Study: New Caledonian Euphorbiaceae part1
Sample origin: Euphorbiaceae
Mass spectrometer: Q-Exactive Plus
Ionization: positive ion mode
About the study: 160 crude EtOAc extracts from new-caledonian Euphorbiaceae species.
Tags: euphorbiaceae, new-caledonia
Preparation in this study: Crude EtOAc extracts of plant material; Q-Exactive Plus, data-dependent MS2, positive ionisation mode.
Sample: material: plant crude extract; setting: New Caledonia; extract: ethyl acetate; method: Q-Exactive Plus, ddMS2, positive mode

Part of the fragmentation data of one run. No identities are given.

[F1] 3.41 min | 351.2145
<pre>
• 55.055 → 7
• 67.055 → 9
• 81.070 → 11
• 90.090 → 8
• 93.070 → 7
• 95.086 → 12
• 107.086 → 13
• 109.102 → 7
• 121.101 → 9
• 123.080 → 7
• 147.117 → 12
• 151.112 → 7
• 195.099 → 7
• 351.214 → 100
</pre>

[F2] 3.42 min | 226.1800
<pre>
• 55.055 → 23
• 57.071 → 20
• 67.055 → 19
• 69.070 → 25
• 81.070 → 61
• 83.086 → 70
• 93.070 → 19
• 95.086 → 55
• 97.102 → 44
• 107.086 → 38
• 121.101 → 37
• 163.148 → 52
• 180.174 → 100
• 226.180 → 28
</pre>

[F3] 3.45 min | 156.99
<pre>
• 53.940 → 6
• 72.938 → 5
• 74.938 → 29
• 78.997 → 12
• 92.948 → 9
• 97.008 → 26
• 106.992 → 67
• 110.071 → 5
• 113.964 → 4
• 115.964 → 100
• 125.002 → 92
• 126.955 → 9
• 133.950 → 5
• 133.974 → 22
</pre>

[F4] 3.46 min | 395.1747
<pre>
• 98.097 → 100
• 182.154 → 15
• 311.117 → 52
• 312.120 → 5
</pre>

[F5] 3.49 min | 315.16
<pre>
• 155.143 → 5
• 157.101 → 5
• 171.117 → 4
• 187.075 → 7
• 199.112 → 11
• 209.132 → 4
• 212.200 → 100
• 213.127 → 6
• 213.204 → 5
• 228.114 → 5
• 237.127 → 4
• 241.122 → 55
• 283.132 → 6
• 315.157 → 14
</pre>

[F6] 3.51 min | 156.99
<pre>
• 53.940 → 6
• 72.938 → 4
• 74.938 → 29
• 78.997 → 10
• 92.948 → 11
• 97.008 → 22
• 106.992 → 58
• 110.071 → 5
• 113.964 → 5
• 115.964 → 100
• 125.002 → 75
• 126.955 → 7
• 133.950 → 4
• 133.974 → 20
</pre>

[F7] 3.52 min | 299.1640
<pre>
• 95.086 → 2
• 147.080 → 2
• 157.101 → 3
• 171.116 → 3
• 185.096 → 5
• 199.111 → 2
• 213.127 → 3
• 225.127 → 6
• 225.164 → 3
• 253.159 → 4
• 255.174 → 26
• 256.178 → 3
• 271.170 → 1
• 299.164 → 100
</pre>

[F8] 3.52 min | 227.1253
<pre>
• 57.070 → 27
• 69.070 → 46
• 81.070 → 30
• 83.086 → 39
• 95.086 → 30
• 97.101 → 25
• 100.032 → 21
• 121.101 → 26
• 125.071 → 33
• 125.096 → 29
• 180.174 → 28
• 203.938 → 29
• 227.125 → 100
</pre>

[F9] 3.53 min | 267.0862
<pre>
• 65.058 → 8
• 188.046 → 6
• 205.049 → 6
• 206.057 → 16
• 216.041 → 5
• 219.029 → 28
• 221.045 → 10
• 223.059 → 16
• 225.127 → 21
• 237.039 → 100
• 238.042 → 6
• 251.054 → 7
• 252.062 → 35
• 267.086 → 91
</pre>

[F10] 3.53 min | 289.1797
<pre>
• 121.101 → 10
• 123.117 → 8
• 137.060 → 100
• 138.063 → 4
• 151.075 → 4
• 163.075 → 40
• 165.127 → 82
• 191.106 → 8
• 203.106 → 70
• 289.179 → 12
</pre>

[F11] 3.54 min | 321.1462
<pre>
• 83.092 → 1
• 165.013 → 2
• 180.798 → 1
• 293.254 → 2
• 321.145 → 100
</pre>

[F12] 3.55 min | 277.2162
<pre>
• 67.055 → 52
• 69.071 → 32
• 79.055 → 41
• 81.070 → 62
• 93.070 → 100
• 95.086 → 53
• 107.086 → 68
• 109.102 → 31
• 111.081 → 32
• 121.101 → 48
• 133.101 → 35
• 135.117 → 50
• 149.133 → 31
• 277.216 → 65
</pre>

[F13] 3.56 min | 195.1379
<pre>
• 67.055 → 49
• 79.055 → 29
• 81.070 → 100
• 90.948 → 28
• 91.055 → 29
• 93.070 → 72
• 95.086 → 45
• 107.086 → 36
• 118.925 → 41
• 133.101 → 48
• 135.117 → 85
• 149.132 → 29
• 159.117 → 31
• 195.138 → 33
</pre>

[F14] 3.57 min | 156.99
<pre>
• 53.940 → 6
• 74.938 → 28
• 78.997 → 11
• 92.948 → 10
• 97.008 → 23
• 106.992 → 59
• 110.072 → 5
• 113.964 → 4
• 115.964 → 100
• 125.003 → 80
• 126.955 → 9
• 133.950 → 4
• 133.975 → 21
</pre>

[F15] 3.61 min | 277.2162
<pre>
• 67.055 → 48
• 69.070 → 31
• 71.086 → 27
• 79.055 → 46
• 81.070 → 55
• 93.070 → 100
• 95.086 → 51
• 107.086 → 75
• 109.101 → 26
• 121.101 → 53
• 135.117 → 39
• 147.117 → 26
• 149.132 → 30
• 277.215 → 63
</pre>

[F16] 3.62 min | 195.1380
<pre>
• 55.935 → 33
• 67.055 → 53
• 69.070 → 31
• 81.070 → 100
• 90.948 → 48
• 91.054 → 31
• 93.070 → 75
• 95.086 → 50
• 107.086 → 34
• 118.925 → 57
• 133.101 → 54
• 135.117 → 86
• 149.132 → 35
• 195.137 → 37
</pre>

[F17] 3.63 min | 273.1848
<pre>
• 69.070 → 2
• 119.086 → 4
• 131.086 → 16
• 133.101 → 2
• 143.085 → 2
• 145.101 → 6
• 157.101 → 12
• 161.096 → 4
• 171.117 → 5
• 185.096 → 2
• 187.112 → 3
• 227.180 → 2
• 255.174 → 13
• 273.185 → 100
</pre>

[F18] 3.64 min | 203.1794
<pre>
• 81.070 → 14
• 84.960 → 9
• 91.055 → 7
• 93.070 → 7
• 95.086 → 23
• 105.070 → 17
• 107.086 → 17
• 109.101 → 16
• 119.086 → 19
• 121.101 → 10
• 133.101 → 22
• 147.117 → 94
• 161.132 → 14
• 203.179 → 100
</pre>

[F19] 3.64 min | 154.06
<pre>
• 71.930 → 6
• 72.938 → 54
• 90.948 → 18
• 113.964 → 100
• 130.966 → 7
• 131.974 → 28
• 139.039 → 16
• 148.977 → 9
• 154.062 → 19
</pre>

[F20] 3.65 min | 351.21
<pre>
• 58.924 → 5
• 59.055 → 5
• 82.992 → 6
• 93.070 → 6
• 95.086 → 11
• 105.070 → 6
• 107.086 → 7
• 121.102 → 7
• 123.083 → 6
• 131.084 → 7
• 133.102 → 6
• 147.117 → 6
• 319.188 → 13
• 351.214 → 100
</pre>

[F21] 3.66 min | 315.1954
<pre>
• 95.086 → 19
• 171.117 → 48
• 183.117 → 17
• 185.132 → 27
• 197.132 → 13
• 209.132 → 34
• 211.148 → 22
• 213.091 → 14
• 213.128 → 14
• 227.179 → 15
• 251.179 → 27
• 269.190 → 15
• 279.173 → 14
• 297.185 → 100
</pre>

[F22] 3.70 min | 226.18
<pre>
• 57.034 → 100
• 58.037 → 10
• 120.055 → 4
• 125.071 → 5
• 154.063 → 18
• 169.085 → 4
• 192.911 → 11
• 202.895 → 5
• 220.906 → 12
</pre>

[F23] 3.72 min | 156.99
<pre>
• 53.940 → 5
• 74.938 → 31
• 78.998 → 9
• 92.948 → 11
• 97.008 → 21
• 106.992 → 54
• 110.072 → 5
• 115.964 → 100
• 125.003 → 70
• 126.955 → 8
• 133.975 → 20
</pre>

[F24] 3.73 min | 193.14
<pre>
• 100.076 → 7
• 119.049 → 100
• 120.053 → 17
• 193.142 → 12
</pre>

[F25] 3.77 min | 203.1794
<pre>
• 69.070 → 10
• 81.070 → 15
• 84.960 → 29
• 95.086 → 40
• 105.070 → 31
• 107.086 → 30
• 109.101 → 22
• 119.085 → 34
• 121.101 → 23
• 133.101 → 22
• 147.117 → 100
• 148.120 → 6
• 161.132 → 18
• 203.179 → 80
</pre>

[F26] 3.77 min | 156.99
<pre>
• 53.940 → 6
• 72.938 → 4
• 74.938 → 29
• 78.997 → 10
• 92.948 → 10
• 97.008 → 21
• 106.992 → 58
• 110.071 → 5
• 115.964 → 100
• 125.002 → 73
• 126.955 → 7
• 133.974 → 21
</pre>

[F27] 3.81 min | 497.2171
<pre>
• 131.049 → 8
• 132.057 → 18
• 160.051 → 20
• 161.059 → 80
• 162.062 → 6
• 180.077 → 5
• 191.070 → 38
• 192.078 → 49
• 193.083 → 5
• 313.143 → 6
• 416.153 → 4
• 432.156 → 7
• 447.179 → 100
• 448.182 → 16
</pre>

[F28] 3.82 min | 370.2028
<pre>
• 58.066 → 34
• 106.065 → 100
• 313.144 → 5
• 370.203 → 12
</pre>

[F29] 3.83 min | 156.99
<pre>
• 53.940 → 6
• 72.938 → 4
• 74.938 → 31
• 78.997 → 9
• 92.948 → 11
• 97.008 → 21
• 106.992 → 51
• 110.072 → 5
• 115.964 → 100
• 125.002 → 68
• 126.955 → 7
• 133.974 → 21
</pre>

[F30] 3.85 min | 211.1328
<pre>
• 55.055 → 20
• 67.055 → 23
• 79.055 → 25
• 81.034 → 100
• 81.070 → 34
• 83.050 → 44
• 83.086 → 38
• 91.055 → 28
• 95.049 → 33
• 95.086 → 26
• 105.070 → 21
• 119.086 → 26
• 147.117 → 22
• 157.101 → 19
</pre>

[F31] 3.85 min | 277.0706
<pre>
• 188.047 → 7
• 216.041 → 35
• 217.046 → 5
• 219.029 → 13
• 229.012 → 8
• 233.044 → 8
• 244.036 → 11
• 247.023 → 29
• 248.027 → 4
• 262.047 → 100
• 263.050 → 8
• 277.070 → 77
</pre>

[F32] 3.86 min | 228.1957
<pre>
• 55.055 → 18
• 67.055 → 43
• 69.070 → 22
• 81.070 → 39
• 83.086 → 40
• 93.070 → 12
• 95.086 → 100
• 97.101 → 23
• 109.101 → 75
• 119.085 → 17
• 123.117 → 9
• 133.101 → 16
• 175.148 → 17
• 212.065 → 26
</pre>

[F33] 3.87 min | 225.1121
<pre>
• 64.009 → 19
• 105.070 → 17
• 133.065 → 37
• 137.060 → 27
• 149.060 → 30
• 150.068 → 24
• 162.067 → 24
• 165.091 → 100
• 177.055 → 41
• 178.059 → 14
• 193.086 → 18
• 195.065 → 24
• 209.081 → 13
• 210.088 → 92
</pre>

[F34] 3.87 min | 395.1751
<pre>
• 98.097 → 100
• 182.154 → 17
• 311.117 → 53
</pre>

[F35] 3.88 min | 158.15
<pre>
• 55.935 → 50
• 57.071 → 12
• 78.997 → 12
• 90.948 → 10
• 97.008 → 24
• 102.092 → 47
• 106.992 → 65
• 117.960 → 19
• 125.003 → 72
• 128.951 → 59
• 135.945 → 29
• 146.961 → 19
• 153.956 → 11
• 158.154 → 100
</pre>

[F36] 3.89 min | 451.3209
<pre>
• 95.086 → 72
• 107.086 → 73
• 109.102 → 53
• 119.086 → 82
• 121.101 → 80
• 133.101 → 92
• 145.101 → 75
• 159.116 → 52
• 173.132 → 68
• 187.148 → 73
• 199.148 → 75
• 201.164 → 100
• 213.163 → 58
• 405.316 → 55
</pre>

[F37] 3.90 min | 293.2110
<pre>
• 55.055 → 30
• 67.055 → 29
• 71.086 → 32
• 79.055 → 25
• 81.070 → 48
• 93.070 → 40
• 95.049 → 73
• 95.086 → 39
• 107.086 → 60
• 119.086 → 32
• 121.101 → 29
• 145.101 → 26
• 151.112 → 100
• 293.211 → 87
</pre>

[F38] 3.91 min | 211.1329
<pre>
• 55.055 → 27
• 67.055 → 30
• 79.055 → 28
• 81.034 → 100
• 81.070 → 43
• 83.050 → 40
• 83.086 → 41
• 91.055 → 26
• 93.070 → 21
• 95.049 → 41
• 95.086 → 30
• 105.070 → 23
• 119.086 → 31
• 133.101 → 21
</pre>

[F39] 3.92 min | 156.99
<pre>
• 57.071 → 8
• 72.938 → 4
• 74.938 → 29
• 78.997 → 8
• 92.948 → 11
• 97.008 → 18
• 102.092 → 32
• 106.992 → 46
• 110.071 → 4
• 113.964 → 4
• 115.964 → 100
• 125.003 → 60
• 126.955 → 6
• 133.975 → 19
</pre>

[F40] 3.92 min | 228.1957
<pre>
• 55.055 → 23
• 67.055 → 34
• 69.070 → 21
• 81.070 → 45
• 83.086 → 45
• 93.070 → 11
• 95.086 → 100
• 97.101 → 22
• 109.101 → 61
• 119.086 → 11
• 133.101 → 14
• 147.117 → 8
• 175.148 → 21
• 212.066 → 8
</pre>

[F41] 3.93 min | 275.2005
<pre>
• 69.070 → 22
• 81.070 → 40
• 91.055 → 43
• 93.070 → 27
• 95.086 → 27
• 105.070 → 78
• 107.086 → 33
• 119.086 → 71
• 131.085 → 30
• 133.101 → 98
• 145.101 → 38
• 147.117 → 81
• 159.117 → 30
• 275.200 → 100
</pre>

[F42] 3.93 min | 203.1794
<pre>
• 81.070 → 25
• 84.960 → 17
• 93.070 → 14
• 95.086 → 57
• 105.070 → 35
• 107.086 → 29
• 109.101 → 42
• 119.086 → 47
• 121.101 → 22
• 133.101 → 38
• 147.117 → 69
• 161.132 → 27
• 175.148 → 15
• 203.179 → 100
</pre>

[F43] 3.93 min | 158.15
<pre>
• 55.935 → 57
• 78.997 → 18
• 90.948 → 12
• 97.008 → 29
• 102.092 → 45
• 106.992 → 86
• 107.951 → 13
• 117.960 → 29
• 125.003 → 100
• 128.951 → 75
• 135.945 → 38
• 146.961 → 23
• 153.956 → 12
• 158.154 → 97
</pre>

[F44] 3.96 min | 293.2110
<pre>
• 67.055 → 26
• 71.086 → 24
• 81.070 → 25
• 93.070 → 24
• 95.049 → 33
• 95.086 → 32
• 105.070 → 20
• 107.086 → 51
• 119.086 → 23
• 133.101 → 23
• 145.101 → 18
• 151.112 → 100
• 275.200 → 26
• 293.210 → 47
</pre>

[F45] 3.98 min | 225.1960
<pre>
• 55.055 → 4
• 61.040 → 9
• 83.086 → 15
• 100.112 → 80
• 143.118 → 19
• 192.911 → 4
• 225.196 → 100
</pre>

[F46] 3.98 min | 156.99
<pre>
• 72.938 → 4
• 74.938 → 30
• 78.997 → 9
• 92.948 → 10
• 97.008 → 19
• 102.092 → 5
• 106.992 → 49
• 115.964 → 100
• 125.002 → 64
• 126.955 → 6
• 133.974 → 20
</pre>

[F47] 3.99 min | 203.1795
<pre>
• 81.070 → 18
• 84.960 → 21
• 93.070 → 14
• 95.086 → 51
• 105.070 → 28
• 107.086 → 24
• 109.101 → 37
• 119.086 → 33
• 121.101 → 21
• 133.101 → 29
• 147.117 → 63
• 161.132 → 21
• 175.148 → 9
• 203.179 → 100
</pre>

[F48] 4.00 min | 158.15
<pre>
• 55.935 → 56
• 78.997 → 14
• 90.948 → 13
• 97.008 → 30
• 102.092 → 13
• 106.992 → 78
• 107.951 → 10
• 117.960 → 30
• 125.003 → 100
• 128.951 → 71
• 135.945 → 36
• 146.961 → 25
• 153.956 → 15
• 158.154 → 28
</pre>

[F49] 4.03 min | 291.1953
<pre>
• 55.055 → 39
• 67.055 → 33
• 79.055 → 41
• 81.070 → 69
• 93.070 → 39
• 97.101 → 31
• 107.086 → 39
• 109.065 → 43
• 117.070 → 39
• 119.086 → 83
• 131.085 → 45
• 135.080 → 100
• 145.101 → 57
• 147.080 → 61
</pre>

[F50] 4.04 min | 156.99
<pre>
• 53.940 → 5
• 74.938 → 29
• 78.997 → 9
• 92.948 → 10
• 97.008 → 18
• 106.992 → 51
• 115.964 → 100
• 125.003 → 69
• 126.955 → 7
• 133.975 → 21
</pre>

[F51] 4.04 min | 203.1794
<pre>
• 69.070 → 8
• 81.070 → 19
• 84.960 → 23
• 95.086 → 39
• 105.070 → 34
• 107.086 → 14
• 109.101 → 26
• 119.086 → 28
• 121.101 → 14
• 133.101 → 26
• 147.117 → 100
• 148.120 → 8
• 161.132 → 18
• 203.179 → 85
</pre>

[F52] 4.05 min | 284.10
<pre>
• 239.070 → 6
• 267.065 → 2
• 268.073 → 52
• 269.076 → 19
• 284.099 → 100
</pre>

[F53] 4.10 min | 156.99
<pre>
• 74.938 → 28
• 78.997 → 8
• 92.948 → 10
• 97.008 → 18
• 106.992 → 45
• 115.964 → 100
• 125.003 → 57
• 126.955 → 6
• 133.975 → 20
</pre>

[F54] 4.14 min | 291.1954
<pre>
• 55.055 → 38
• 67.055 → 38
• 79.055 → 46
• 81.070 → 66
• 93.070 → 34
• 97.101 → 47
• 107.086 → 40
• 117.070 → 33
• 119.086 → 100
• 131.085 → 45
• 135.080 → 34
• 145.101 → 46
• 147.080 → 92
• 273.185 → 32
</pre>

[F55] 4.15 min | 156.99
<pre>
• 74.938 → 29
• 78.997 → 8
• 92.948 → 11
• 97.008 → 18
• 106.992 → 46
• 115.964 → 100
• 125.003 → 61
• 126.955 → 5
• 133.975 → 20
</pre>

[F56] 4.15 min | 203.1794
<pre>
• 64.896 → 11
• 81.071 → 17
• 84.960 → 27
• 95.086 → 45
• 105.070 → 22
• 107.086 → 31
• 109.101 → 35
• 119.086 → 26
• 121.101 → 23
• 133.101 → 29
• 147.117 → 63
• 161.132 → 18
• 175.148 → 9
• 203.179 → 100
</pre>

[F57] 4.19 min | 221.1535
<pre>
• 79.055 → 44
• 81.070 → 60
• 91.055 → 27
• 93.070 → 100
• 95.049 → 90
• 95.086 → 40
• 105.070 → 33
• 107.086 → 85
• 119.085 → 54
• 121.101 → 27
• 159.117 → 26
• 161.133 → 60
• 174.985 → 42
• 221.153 → 93
</pre>

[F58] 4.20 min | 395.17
<pre>
• 98.097 → 100
• 182.154 → 17
• 311.117 → 53
• 312.119 → 5
</pre>

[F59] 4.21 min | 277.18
<pre>
• 55.055 → 10
• 67.055 → 15
• 79.055 → 13
• 81.070 → 25
• 93.070 → 28
• 95.086 → 16
• 107.086 → 16
• 109.101 → 10
• 111.044 → 10
• 119.086 → 10
• 121.101 → 15
• 133.101 → 10
• 135.117 → 14
• 137.060 → 100
</pre>

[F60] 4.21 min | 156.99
<pre>
• 74.938 → 29
• 78.997 → 7
• 92.948 → 10
• 97.008 → 14
• 106.992 → 38
• 115.964 → 100
• 125.003 → 50
• 126.955 → 5
• 133.975 → 20
</pre>

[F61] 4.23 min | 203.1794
<pre>
• 69.070 → 9
• 81.070 → 13
• 84.960 → 18
• 91.055 → 10
• 95.086 → 36
• 105.070 → 23
• 107.086 → 13
• 109.101 → 37
• 119.086 → 33
• 121.101 → 13
• 133.101 → 29
• 147.117 → 100
• 161.132 → 22
• 203.179 → 79
</pre>

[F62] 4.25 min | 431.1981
<pre>
• 195.092 → 10
• 220.087 → 100
• 221.090 → 9
• 237.113 → 20
• 313.144 → 56
• 314.148 → 7
• 431.198 → 83
</pre>

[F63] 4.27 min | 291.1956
<pre>
• 57.034 → 29
• 67.055 → 28
• 79.055 → 38
• 81.070 → 45
• 93.070 → 39
• 95.086 → 27
• 105.070 → 27
• 107.086 → 30
• 109.065 → 63
• 119.086 → 41
• 131.086 → 26
• 135.080 → 100
• 149.096 → 25
• 291.195 → 28
</pre>

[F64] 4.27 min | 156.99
<pre>
• 74.938 → 30
• 78.998 → 8
• 92.948 → 10
• 97.008 → 18
• 106.992 → 45
• 110.071 → 4
• 115.964 → 100
• 125.003 → 58
• 126.955 → 4
• 133.975 → 20
</pre>

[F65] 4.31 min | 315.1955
<pre>
• 81.070 → 8
• 95.086 → 9
• 121.101 → 12
• 123.117 → 17
• 147.080 → 9
• 159.080 → 10
• 163.075 → 83
• 165.127 → 100
• 171.080 → 8
• 177.091 → 9
• 187.075 → 10
• 189.091 → 29
• 229.123 → 14
• 241.121 → 9
</pre>

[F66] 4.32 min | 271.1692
<pre>
• 57.034 → 7
• 81.070 → 6
• 93.070 → 6
• 117.070 → 6
• 119.086 → 6
• 121.065 → 18
• 135.080 → 5
• 145.101 → 6
• 159.080 → 100
• 160.084 → 6
• 173.096 → 9
• 185.096 → 13
• 211.111 → 6
• 271.169 → 75
</pre>

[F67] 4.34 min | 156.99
<pre>
• 74.938 → 29
• 78.998 → 7
• 92.948 → 11
• 97.008 → 16
• 106.992 → 41
• 115.964 → 100
• 125.003 → 54
• 126.955 → 5
• 133.975 → 21
</pre>

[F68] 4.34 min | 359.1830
<pre>
• 52.965 → 4
• 67.970 → 4
• 185.943 → 5
• 291.119 → 6
• 307.712 → 4
• 315.192 → 32
• 354.660 → 4
• 359.182 → 100
</pre>

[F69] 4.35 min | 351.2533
<pre>
• 67.055 → 48
• 79.055 → 46
• 81.070 → 59
• 93.070 → 81
• 95.086 → 50
• 105.070 → 58
• 107.086 → 66
• 119.086 → 73
• 121.101 → 69
• 133.101 → 83
• 135.117 → 61
• 147.117 → 100
• 161.132 → 65
• 259.205 → 99
</pre>

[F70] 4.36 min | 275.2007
<pre>
• 67.055 → 30
• 81.071 → 46
• 91.055 → 56
• 93.070 → 46
• 95.086 → 37
• 105.070 → 84
• 107.086 → 33
• 119.085 → 78
• 131.085 → 33
• 133.101 → 100
• 145.101 → 32
• 147.117 → 74
• 159.117 → 29
• 275.201 → 96
</pre>

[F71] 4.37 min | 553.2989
<pre>
• 157.047 → 3
• 185.042 → 10
• 201.036 → 3
• 259.078 → 2
• 275.074 → 2
• 301.670 → 2
• 331.099 → 12
• 359.129 → 2
• 373.152 → 2
• 391.245 → 8
• 415.194 → 2
• 483.221 → 8
• 489.918 → 2
• 553.298 → 100
</pre>

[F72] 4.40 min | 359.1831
<pre>
• 120.912 → 4
• 209.160 → 4
• 305.858 → 4
• 315.192 → 6
• 337.679 → 4
• 359.183 → 100
</pre>

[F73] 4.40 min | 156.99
<pre>
• 74.938 → 29
• 78.998 → 7
• 92.948 → 9
• 97.008 → 14
• 106.992 → 35
• 115.964 → 100
• 125.003 → 47
• 133.975 → 19
</pre>

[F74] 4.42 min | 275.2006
<pre>
• 81.070 → 41
• 93.070 → 39
• 95.086 → 39
• 105.070 → 86
• 107.086 → 45
• 119.086 → 81
• 121.101 → 44
• 131.085 → 39
• 133.101 → 100
• 145.101 → 48
• 147.117 → 88
• 159.117 → 46
• 173.132 → 61
• 275.200 → 99
</pre>

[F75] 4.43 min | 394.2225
<pre>
• 98.097 → 100
• 182.153 → 17
• 311.117 → 53
</pre>

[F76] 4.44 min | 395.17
<pre>
• 64.940 → 5
• 98.097 → 100
• 182.154 → 15
• 311.117 → 51
</pre>

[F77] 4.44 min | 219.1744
<pre>
• 95.086 → 1
• 107.085 → 1
• 119.086 → 2
• 121.101 → 2
• 133.101 → 1
• 134.956 → 3
• 135.117 → 1
• 150.951 → 3
• 161.133 → 1
• 203.143 → 26
• 204.146 → 3
• 219.174 → 100
</pre>

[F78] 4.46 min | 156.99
<pre>
• 74.938 → 29
• 78.997 → 8
• 92.948 → 10
• 97.008 → 14
• 106.992 → 39
• 115.964 → 100
• 125.002 → 51
• 126.955 → 4
• 133.975 → 20
</pre>

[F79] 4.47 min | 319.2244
<pre>
• 54.912 → 2
• 57.071 → 3
• 65.080 → 7
• 65.083 → 4
• 78.015 → 2
• 210.106 → 2
• 300.268 → 17
• 301.271 → 4
• 319.224 → 100
</pre>

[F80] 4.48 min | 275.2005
<pre>
• 67.055 → 21
• 81.070 → 29
• 91.055 → 35
• 93.070 → 25
• 95.086 → 23
• 105.070 → 59
• 119.086 → 68
• 121.065 → 23
• 133.101 → 73
• 145.101 → 29
• 147.117 → 71
• 159.117 → 32
• 161.132 → 26
• 275.200 → 100
</pre>

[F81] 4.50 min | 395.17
<pre>
• 98.097 → 100
• 182.154 → 14
• 311.117 → 50
• 312.120 → 4
</pre>

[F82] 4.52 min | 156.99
<pre>
• 74.938 → 31
• 78.997 → 7
• 92.948 → 10
• 97.008 → 12
• 106.992 → 35
• 115.964 → 100
• 125.003 → 43
• 133.975 → 20
</pre>

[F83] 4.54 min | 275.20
<pre>
• 67.055 → 22
• 81.070 → 33
• 91.054 → 33
• 93.070 → 26
• 95.086 → 27
• 105.070 → 59
• 107.086 → 24
• 119.086 → 55
• 131.085 → 21
• 133.101 → 71
• 145.101 → 27
• 147.117 → 53
• 159.117 → 39
• 275.200 → 100
</pre>

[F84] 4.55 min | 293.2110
<pre>
• 55.055 → 8
• 67.055 → 10
• 71.086 → 18
• 79.055 → 9
• 81.070 → 12
• 93.070 → 13
• 95.049 → 30
• 95.086 → 14
• 107.086 → 11
• 149.096 → 8
• 151.112 → 100
• 163.112 → 10
• 177.127 → 9
• 293.210 → 8
</pre>

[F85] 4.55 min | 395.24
<pre>
• 98.097 → 100
• 182.154 → 17
• 195.098 → 6
• 311.117 → 56
• 312.119 → 5
• 335.218 → 5
• 395.242 → 10
</pre>

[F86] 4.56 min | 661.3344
<pre>
• 341.172 → 34
• 343.151 → 100
• 344.155 → 10
</pre>

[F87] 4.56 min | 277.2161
<pre>
• 67.055 → 48
• 69.070 → 36
• 79.055 → 54
• 81.070 → 67
• 83.086 → 28
• 93.070 → 100
• 95.086 → 62
• 107.086 → 73
• 109.101 → 31
• 121.101 → 70
• 133.101 → 32
• 135.117 → 70
• 149.132 → 39
• 277.216 → 41
</pre>

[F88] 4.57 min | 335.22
<pre>
• 53.077 → 4
• 81.070 → 9
• 105.070 → 6
• 133.101 → 10
• 335.219 → 100
</pre>

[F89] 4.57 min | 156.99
<pre>
• 74.938 → 31
• 78.997 → 5
• 92.948 → 9
• 97.008 → 12
• 106.992 → 31
• 115.964 → 100
• 125.003 → 38
• 133.975 → 20
</pre>

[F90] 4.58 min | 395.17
<pre>
• 98.097 → 100
• 99.100 → 5
• 182.153 → 17
• 311.117 → 54
• 312.119 → 5
</pre>

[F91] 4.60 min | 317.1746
<pre>
• 60.045 → 5
• 69.071 → 9
• 111.080 → 5
• 161.096 → 5
• 189.091 → 9
• 201.091 → 100
• 202.094 → 9
• 215.106 → 6
• 224.120 → 9
• 225.127 → 30
• 239.143 → 35
• 243.101 → 29
</pre>
